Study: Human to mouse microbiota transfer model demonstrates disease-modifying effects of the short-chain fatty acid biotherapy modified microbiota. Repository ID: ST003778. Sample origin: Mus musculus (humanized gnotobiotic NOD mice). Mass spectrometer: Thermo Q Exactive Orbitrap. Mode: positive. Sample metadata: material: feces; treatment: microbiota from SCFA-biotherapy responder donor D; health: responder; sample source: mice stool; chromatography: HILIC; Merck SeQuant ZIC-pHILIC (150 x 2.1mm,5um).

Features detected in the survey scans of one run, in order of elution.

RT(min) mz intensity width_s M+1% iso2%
12.29 355.1629 1.6e6 22 - -
12.29 203.1397 1.2e6 17 - -
12.29 310.1291 1.2e6 28 - -
12.30 291.1190 2.1e6 23 - -
12.30 269.1500 1.8e6 19 - -
12.30 384.2129 1.7e6 11 - -
12.30 261.1815 1.3e6 10 - -
12.30 387.1080 1.2e6 15 - -
12.32 339.1539 3.2e6 42 - -
12.32 254.1503 2.3e6 10 - -
12.32 222.0770 2.1e6 21 - -
12.32 233.0637 1.8e6 18 - -
12.32 340.1614 1.2e6 8 - -
12.32 447.1593 1.2e6 17 - -
12.33 274.1403 4.3e6 18 - -
12.33 513.1013 4.2e6 16 21 -
12.33 194.1030 2.3e6 27 - -
12.33 223.1085 1.1e6 26 - -
12.35 241.1299 6.1e6 16 - -
12.35 530.1279 2.4e6 13 - -
12.35 409.1809 1.5e6 15 - -
12.35 187.0586 1.4e6 34 - -
12.35 425.1769 1.1e6 10 - -
12.36 371.1438 2.8e6 27 - -
12.36 214.1192 2.5e6 21 - -
12.36 177.0876 2.1e6 36 - -
12.38 357.1790 4.6e6 26 - -
12.38 413.1551 2.4e6 27 36 -
12.38 399.1782 2.4e6 23 - -
12.38 257.0974 1.2e6 20 - -
12.39 279.1192 1.6e6 12 - -
12.39 404.1662 1.3e6 39 - -
12.41 211.1061 3.9e6 15 - -
12.41 321.1154 2.0e6 30 - -
12.41 224.1286 1.8e6 23 - -
12.41 295.0920 1.7e6 41 - -
12.41 247.1406 1.1e6 15 - -
12.42 202.0714 6.2e6 18 - -
12.42 291.1553 5.0e6 30 12 -
12.42 214.0716 4.2e6 61 - -
12.42 425.2401 3.6e6 12 28 -
12.42 206.0664 3.0e6 15 - -
12.42 535.0835 2.2e6 15 - -
12.42 219.1175 1.9e6 15 - -
12.42 309.1296 1.4e6 18 - -
12.42 313.1529 1.3e6 14 - -
12.42 254.1238 1.3e6 26 - -
12.42 174.0392 1.1e6 16 - -
12.44 299.1213 3.5e6 27 - -
12.44 284.1251 1.7e6 43 - -
12.44 328.1391 1.4e6 58 - -
12.44 210.0628 1.3e6 14 - -
12.44 280.1183 1.2e6 35 - -
12.45 275.1605 1.3e6 21 - -
12.47 240.1235 5.3e6 15 - -
12.47 152.0570 4.6e6 17 - -
12.47 216.1235 3.5e6 18 - -
12.47 410.1673 2.4e6 50 - -
12.47 345.1291 2.3e6 37 - -
12.47 116.0593 1.9e6 5 - -
12.47 230.0642 1.6e6 22 - -
12.47 231.1708 1.4e6 18 - -
12.47 203.0533 1.4e6 20 - -
12.47 245.1500 1.3e6 37 - -
12.48 134.0814 5.6e6 15 - -
12.48 258.1338 5.3e6 17 - -
12.48 253.1552 2.5e6 14 - -
12.48 199.0709 1.5e6 19 - -
12.48 358.1807 1.1e6 15 - -
12.50 342.1397 5.6e6 20 - -
12.50 148.0971 4.6e6 19 - -
12.50 314.1717 1.7e6 19 - -
12.51 341.1346 1.7e6 12 - -
12.51 188.1037 1.2e6 14 - -
12.51 225.1347 1.2e6 19 - -
12.53 343.1633 3.5e6 17 - -
12.53 323.1604 2.0e6 20 - -
12.53 366.1307 1.4e6 13 - -
12.54 222.1341 5.0e6 15 - -
12.54 268.0929 4.8e6 44 18 -
12.54 234.1452 3.6e6 17 - -
12.54 329.1836 2.7e6 24 - -
12.54 273.0019 2.5e6 15 - -
12.54 402.2397 2.0e6 46 - -
12.54 168.9465 1.7e6 42 - -
12.54 359.1628 1.4e6 18 - -
12.54 385.1608 1.2e6 34 - -
12.54 316.1378 1.1e6 10 - -
12.56 219.1345 2.0e6 37 - -
12.56 383.2292 1.1e6 28 - -
12.57 407.1664 3.8e6 13 20 -
12.57 171.1132 3.3e6 15 - -
12.59 224.0557 3.5e6 17 - -
12.59 701.4941 2.3e6 95 - -
12.59 339.1187 1.4e6 33 - -
12.59 116.0902 1.2e6 9 - -
12.60 116.0875 4.2e6 7 - -
12.60 173.0925 2.1e6 37 - -
12.60 160.0349 2.0e6 12 - -
12.60 322.1887 1.2e6 21 - -
12.60 303.1686 1.1e6 5 - -
12.62 116.0819 5.9e6 14 - -
12.62 383.1544 4.3e6 22 - -
12.62 259.0921 2.7e6 33 - -
12.62 171.0962 1.9e6 17 - -
12.62 427.2448 1.4e6 17 - -
12.63 118.0747 4.8e6 16 - -
12.63 162.0553 4.0e6 19 - -
12.63 116.0380 3.4e6 17 - -
12.63 246.0375 2.3e6 16 - -
12.65 116.1017 2.3e6 16 - -
12.65 259.1656 1.7e6 16 - -
12.65 168.0659 1.1e6 15 - -
12.66 138.0527 5.4e6 15 - -
12.66 475.3261 3.7e6 136 - -
12.66 200.1764 2.9e6 20 - -
12.66 333.1776 2.6e6 22 - -
12.66 379.1717 2.5e6 21 - -
12.66 306.0814 1.7e6 20 - -
12.66 354.0578 1.6e6 19 - -
12.66 345.1653 1.5e6 23 - -
12.68 196.0974 6.0e6 14 - -
12.68 224.0923 3.3e6 15 - -
12.68 247.1657 2.6e6 16 - -
12.68 200.0276 2.4e6 15 - -
12.68 295.1275 2.2e6 26 - -
12.69 310.1507 3.5e6 18 - -
12.69 217.1552 1.6e6 14 - -
12.69 308.1609 1.4e6 44 - -
12.71 284.0995 5.8e6 20 - -
12.71 117.0682 4.6e6 18 - -
12.71 406.1018 4.5e6 24 - -
12.71 247.0582 2.2e6 13 - -
12.71 229.1550 2.1e6 15 - -
12.71 195.1134 1.6e6 15 - -
12.71 248.1497 1.6e6 14 - -
12.71 172.0721 1.4e6 23 - -
12.72 299.1363 3.2e6 20 - -
12.72 327.1572 2.3e6 24 - -
12.72 357.1411 1.8e6 31 - -
12.72 387.1765 1.4e6 18 - -
12.72 375.1766 1.4e6 34 - -
12.72 405.1358 1.2e6 22 - -
12.74 116.1059 1.8e6 14 - -
12.75 288.2035 6.1e6 20 - -
12.75 289.1391 3.6e6 32 - -
12.75 331.1501 2.1e6 13 - -
12.75 341.2631 1.6e6 11 - -
12.75 299.1601 1.4e6 23 - -
12.75 285.1572 1.3e6 37 - -
12.77 327.1165 6.2e6 27 - -
12.77 340.1871 4.7e6 16 20 -
12.77 180.0871 4.2e6 15 - -
12.77 411.0575 1.8e6 27 - -
12.77 211.0698 1.4e6 13 - -
12.77 359.1439 1.2e6 25 - -
12.77 278.0641 1.2e6 15 - -
12.78 375.1398 4.4e6 22 21 -
12.78 255.1072 2.8e6 15 - -
12.78 320.0975 1.7e6 23 - -
12.78 332.1470 1.6e6 11 - -
12.80 189.0875 6.0e6 15 - -
12.80 215.0531 4.4e6 27 - -
12.80 411.2243 4.1e6 28 - -
12.80 175.0606 2.4e6 24 - -
12.80 439.1869 2.2e6 15 - -
12.80 218.0404 1.9e6 17 - -
12.80 116.0891 1.4e6 5 - -
12.80 238.1919 1.4e6 33 - -
12.80 280.1042 1.3e6 14 - -
12.80 315.1683 1.1e6 13 - -
12.82 210.1129 3.2e6 14 - -
12.82 196.0588 3.1e6 22 - -
12.82 143.0818 2.1e6 14 - -
12.82 398.1560 1.4e6 23 - -
12.82 169.0282 1.1e6 12 - -
12.83 337.1623 3.0e6 21 28 -
12.83 331.1144 2.3e6 22 - -
12.83 427.1911 1.7e6 14 - -
12.83 296.1346 1.5e6 15 - -
12.83 286.1406 1.4e6 10 - -
12.83 142.0866 1.4e6 40 - -
12.83 799.1718 1.3e6 13 - -
12.83 418.1973 1.3e6 15 - -
12.85 298.1151 6.0e6 19 - -
12.85 186.1130 2.7e6 20 - -
12.85 307.1013 1.5e6 29 - -
12.85 227.1394 1.1e6 31 - -
12.86 128.0708 4.9e6 26 - -
12.86 256.1178 4.3e6 14 - -
12.86 303.1549 4.1e6 16 - -
12.86 210.0978 2.2e6 19 - -
12.86 275.0742 2.0e6 21 - -
12.86 321.1300 1.7e6 23 - -
12.86 306.1380 1.3e6 28 - -
12.86 298.1503 1.2e6 28 - -
12.88 260.1973 3.6e6 15 - -
12.88 184.0721 1.9e6 15 - -
12.88 226.0826 1.8e6 15 - -
12.88 250.0926 1.7e6 32 - -
12.88 347.1808 1.3e6 18 - -
12.88 299.0863 1.1e6 12 - -
12.88 240.1345 1.1e6 24 - -
12.89 160.1876 1.6e6 5 - -
12.89 208.1814 1.6e6 50 - -
12.89 295.0916 1.2e6 10 - -
12.91 391.1870 4.0e6 12 - -
12.91 243.0970 2.4e6 20 - -
12.91 476.3295 1.3e6 106 - -
12.91 270.1085 1.2e6 27 - -
12.91 312.1059 1.1e6 15 - -
12.92 160.1225 5.8e6 12 - -
12.92 292.1392 2.9e6 52 - -
12.92 350.0963 2.7e6 16 - -
12.92 492.1699 2.2e6 20 - -
12.92 397.1221 2.1e6 25 - -
12.92 160.0824 1.7e6 4 - -
12.92 182.0562 1.5e6 16 - -
12.92 314.1712 1.2e6 13 - -
12.94 227.0644 2.5e6 28 - -
12.94 164.1173 1.4e6 13 - -
12.94 243.1456 1.3e6 15 - -
12.94 291.1196 1.2e6 8 - -
12.94 162.1267 1.1e6 5 - -
12.94 355.1496 1.1e6 37 - -
12.95 248.1247 2.3e6 19 - -
12.95 287.0938 1.3e6 21 - -
12.97 161.1310 3.8e6 12 - -
12.97 329.1470 1.7e6 15 - -
12.97 300.1205 1.4e6 33 - -
12.97 367.0283 1.4e6 15 - -
12.97 221.1222 1.2e6 26 - -
12.97 192.1237 1.1e6 5 - -
12.98 146.1275 5.2e6 10 - -
12.98 192.0872 4.1e6 33 - -
12.98 146.1336 2.9e6 8 - -
12.98 207.0768 1.8e6 12 - -
12.98 332.1936 1.7e6 17 - -
12.98 261.1085 1.6e6 29 - -
12.98 146.0700 1.5e6 11 - -
12.98 392.1903 1.4e6 16 - -
12.98 268.0804 1.4e6 43 - -
12.98 314.2079 1.3e6 36 - -
12.98 329.1703 1.1e6 25 - -
13.00 284.1249 6.1e6 23 - -
13.00 343.1122 1.9e6 22 - -
13.00 346.1114 1.4e6 32 - -
13.00 239.1395 1.4e6 13 - -
13.01 147.1153 2.9e6 12 - -
13.01 155.0109 2.4e6 11 - -
13.01 156.0770 2.3e6 21 - -
13.01 226.0455 1.9e6 15 - -
13.01 248.0273 1.5e6 16 - -
13.01 274.1284 1.4e6 25 - -
13.01 418.1973 1.2e6 25 - -
13.03 330.1158 3.5e6 24 - -
13.03 123.0444 3.3e6 18 - -
13.03 319.1623 2.4e6 19 - -
13.03 204.0637 1.8e6 16 - -
13.03 147.0442 1.6e6 16 - -
13.03 267.0979 1.2e6 15 - -
13.03 155.0454 1.1e6 15 - -
13.03 373.2101 1.1e6 21 - -
13.04 146.1395 4.5e6 7 - -
13.04 160.1588 3.6e6 7 - -
13.04 218.1395 2.0e6 22 - -
13.04 119.0493 2.0e6 13 - -
13.04 146.1636 1.9e6 12 - -
13.04 348.1448 1.3e6 18 - -
13.06 345.0462 4.4e6 15 - -
13.06 161.0925 3.4e6 19 - -
13.06 146.1023 2.8e6 6 - -
13.06 146.0945 1.9e6 10 - -
13.06 205.0910 1.3e6 41 - -
13.06 160.1046 1.3e6 13 - -
13.06 289.1528 1.2e6 14 - -
13.07 202.1080 5.0e6 17 - -
13.07 188.1034 4.5e6 21 - -
13.07 234.0778 4.1e6 55 - -
13.07 200.0930 1.4e6 15 - -
13.07 400.2104 1.3e6 21 - -
13.07 305.0846 1.2e6 30 - -
13.07 183.0773 1.1e6 19 - -
13.09 258.1337 3.9e6 24 - -
13.09 144.1022 2.8e6 12 - -
13.09 208.1186 2.8e6 20 - -
13.09 349.1110 1.9e6 39 - -
13.09 434.1660 1.8e6 14 - -
13.09 297.1194 1.5e6 16 - -
13.09 435.0552 1.1e6 16 - -
13.09 242.0918 1.1e6 18 - -
13.10 192.1091 3.0e6 17 - -
13.10 290.1228 2.6e6 56 - -
13.10 203.1033 2.0e6 26 - -
13.10 231.1456 1.7e6 19 - -
13.10 345.1786 1.4e6 11 - -
13.10 430.1575 1.2e6 18 - -
13.12 347.1246 2.6e6 34 - -
13.12 217.0908 1.1e6 33 - -
13.13 298.1017 2.1e6 18 - -
13.13 231.1171 1.4e6 17 - -
13.13 353.1706 1.3e6 29 - -
13.15 336.0919 3.7e6 20 - -
13.15 260.1497 2.8e6 14 - -
13.15 264.0540 1.1e6 22 - -
13.16 308.1350 5.5e6 27 - -
13.16 319.1005 5.3e6 35 15 -
13.16 277.0903 4.5e6 24 - -
13.16 247.1292 4.3e6 31 - -
13.16 225.0375 3.1e6 15 - -
13.16 302.0871 2.6e6 29 - -
13.16 423.2609 2.4e6 16 - -
13.16 188.0925 2.1e6 23 - -
13.16 161.1005 2.0e6 13 - -
13.16 282.1200 2.0e6 21 - -
13.16 255.0842 1.3e6 54 - -
13.16 344.1554 1.2e6 20 - -
13.18 220.0821 6.2e6 19 - -
13.18 280.1398 2.3e6 28 - -
13.18 348.1267 1.4e6 25 - -
13.18 394.1718 1.4e6 25 - -
13.19 287.1241 5.7e6 46 - -
13.19 231.0980 4.8e6 75 11 -
13.19 408.1178 3.3e6 17 - -
13.19 321.1485 2.8e6 33 - -
13.19 244.1184 1.9e6 28 - -
13.19 415.1717 1.6e6 33 - -
13.19 188.0358 1.5e6 18 - -
13.19 296.1350 1.5e6 60 - -
13.19 313.1155 1.5e6 18 - -
13.19 395.0625 1.5e6 11 - -
13.19 243.1344 1.2e6 25 - -
13.21 201.0876 4.6e6 38 - -
13.21 390.1072 4.2e6 22 - -
13.21 413.0732 1.6e6 18 - -
13.22 190.1192 5.5e6 16 - -
13.22 239.1509 2.3e6 14 - -
13.22 274.1884 2.1e6 12 - -
13.22 197.0911 1.5e6 23 - -
13.22 180.0777 1.4e6 18 - -
13.22 246.0613 1.2e6 15 - -
13.25 172.0673 1.6e6 14 - -
13.27 291.1387 1.5e6 23 - -
13.27 206.1393 1.3e6 19 - -
13.28 256.0934 2.8e6 25 17 -
13.28 262.0926 2.2e6 30 - -
13.28 380.1820 2.1e6 27 - -
13.28 280.2124 1.4e6 27 - -
13.28 340.1871 1.4e6 15 - -
13.28 387.1872 1.1e6 36 - -
13.30 301.1033 2.7e6 26 - -
13.33 203.1396 2.5e6 18 - -
13.33 290.1503 1.6e6 16 - -
13.35 253.1552 3.0e6 15 - -
13.35 286.1766 3.0e6 16 - -
13.35 245.0640 2.3e6 34 - -
13.35 362.1445 2.3e6 24 - -
13.35 341.1342 1.3e6 30 - -
13.35 300.1073 1.3e6 44 - -
13.36 267.1349 4.4e6 20 18 -
13.36 332.0957 4.1e6 23 - -
13.36 194.1030 3.9e6 26 - -
13.36 335.1350 3.5e6 30 - -
13.36 222.1341 2.9e6 15 - -
13.36 246.1343 2.7e6 18 - -
13.36 299.1604 1.6e6 13 - -
13.36 377.1681 1.3e6 11 - -
13.36 352.1870 1.2e6 37 - -
13.38 351.1286 1.6e6 32 - -
13.38 246.1816 1.3e6 18 - -
13.39 281.1119 2.1e6 33 - -
13.41 294.1449 2.0e6 16 - -
13.41 401.1678 1.6e6 36 - -
13.41 254.1240 1.4e6 21 - -
13.41 339.1552 1.3e6 33 - -
13.41 355.1864 1.3e6 17 - -
13.42 399.2607 3.2e6 16 29 -
13.42 240.1227 2.2e6 17 - -
13.42 301.1762 1.6e6 16 - -
13.42 172.1198 1.3e6 58 - -
13.44 245.1136 2.6e6 19 - -
13.44 292.1529 1.7e6 36 - -
13.44 442.1441 1.4e6 36 - -
13.44 186.0880 1.4e6 14 - -
13.44 453.2722 1.1e6 16 - -
13.45 402.1508 2.6e6 32 - -
13.45 366.0642 2.1e6 21 - -
13.45 305.1705 2.0e6 22 - -
13.45 314.1467 1.8e6 24 - -
13.45 274.1403 1.7e6 26 - -
13.47 180.0871 2.9e6 25 - -
13.47 211.6060 2.7e6 14 - -
13.47 368.0613 1.4e6 18 - -
13.47 347.1573 1.3e6 21 - -
13.48 319.1509 4.7e6 20 - -
13.48 401.2048 2.1e6 24 - -
13.48 211.0584 2.0e6 38 - -
13.48 332.1328 1.9e6 35 - -
13.48 217.1553 1.3e6 22 - -
13.50 325.1004 2.2e6 26 - -
